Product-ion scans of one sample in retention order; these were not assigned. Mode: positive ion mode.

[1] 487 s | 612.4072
top [>70%]: 612.3981
low [<10%]: 99.0850,117.0592,117.0963,175.1380,233.1807,313.2015,331.1826,331.2159,389.2165,389.2502,447.2613,505.3032,563.3426,583.3904,583.9015,584.4011,609.3423

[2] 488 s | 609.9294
top [>70%]: 117.0954,175.1371,583.3983
high [30-70%]: 117.0592,157.1281,186.1282,233.1771,313.2038,389.2180,429.2874,447.2591,447.2895,505.2947,583.8948
mid [10-30%]: 157.1041,389.2482,563.3411,606.4121

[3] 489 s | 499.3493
top [>70%]: 497.3613
high [30-70%]: 497.3275
mid [10-30%]: 481.3306,497.2888
low [<10%]: 89.0652,133.0872,155.0145,482.3240,496.3193

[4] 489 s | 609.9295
top [>70%]: 117.0953,325.2122,326.2180
high [30-70%]: 157.1242,175.1370,233.1781,389.2195,389.2474,447.2617,505.2995,563.3419,583.3911,583.8962,607.4114
mid [10-30%]: 108.0913,447.2960,584.4007,606.4149

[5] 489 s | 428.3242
top [>70%]: 120.0858
high [30-70%]: 166.0907
mid [10-30%]: 121.0886
low [<10%]: 81.0768,103.0602,109.1053,131.0512,147.1228,149.0641,149.0992,151.0767,165.0939,167.0930,189.1301,191.1116

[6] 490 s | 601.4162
top [>70%]: 325.2139
high [30-70%]: 337.2076
mid [10-30%]: 319.1981,338.2110
low [<10%]: 99.0846,117.0603,117.0969,175.1374,294.1147,326.2197,355.2171,356.2191,389.2212,447.2576,505.3029,563.3445,599.4288,601.4114

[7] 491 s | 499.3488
top [>70%]: 497.3612
high [30-70%]: 481.3333,497.3274
mid [10-30%]: 459.2893,482.3439
low [<10%]: 133.0937,276.1782,337.2081,441.2155,483.3482,496.3561

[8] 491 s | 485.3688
top [>70%]: 483.3819
mid [10-30%]: 482.3705
low [<10%]: 187.0418,321.2807,331.2593,399.3258,400.3336,482.2662

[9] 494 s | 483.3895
top [>70%]: 481.3657
mid [10-30%]: 453.3719
low [<10%]: 187.0401,194.1311,321.2808,322.2817,331.2601,399.3239,400.3308,454.3734,480.3246,481.2600

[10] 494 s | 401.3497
top [>70%]: 109.0698
high [30-70%]: 97.0705,401.3452
mid [10-30%]: 110.0735,121.1061,123.0853,147.1227,159.1209,271.2112,299.2401,365.3232,383.3353,384.3373
low [<10%]: 109.1052,133.1059,149.1358,161.1370,177.1316

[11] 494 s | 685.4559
top [>70%]: 117.0956
high [30-70%]: 157.1076,157.1269,175.1358,186.1292,233.1791,313.2022,361.1837,389.2543,419.2276,447.2936,477.2686,535.3082,593.3503,651.3980
mid [10-30%]: 99.0856,103.0438,147.0696

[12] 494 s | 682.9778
top [>70%]: 117.0953,175.1373
high [30-70%]: 99.0846,103.0439,157.1096,157.1256,205.1112,233.1785,361.1862,389.2531,419.2262,447.2936,477.2686,535.3108,593.3525,651.3937,679.4628
mid [10-30%]: 505.3324

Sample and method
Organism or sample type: Mus musculus
Mass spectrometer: impact
Infection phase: post
Material: feces
Method: LC-MS C18 positive ESI, maXis Impact
Health: healthy
Treatment: uninfected control
Latitude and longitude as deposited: 32.84 N, 117.26 W
Time: day 17 post-infection
Extract: 50% methanol
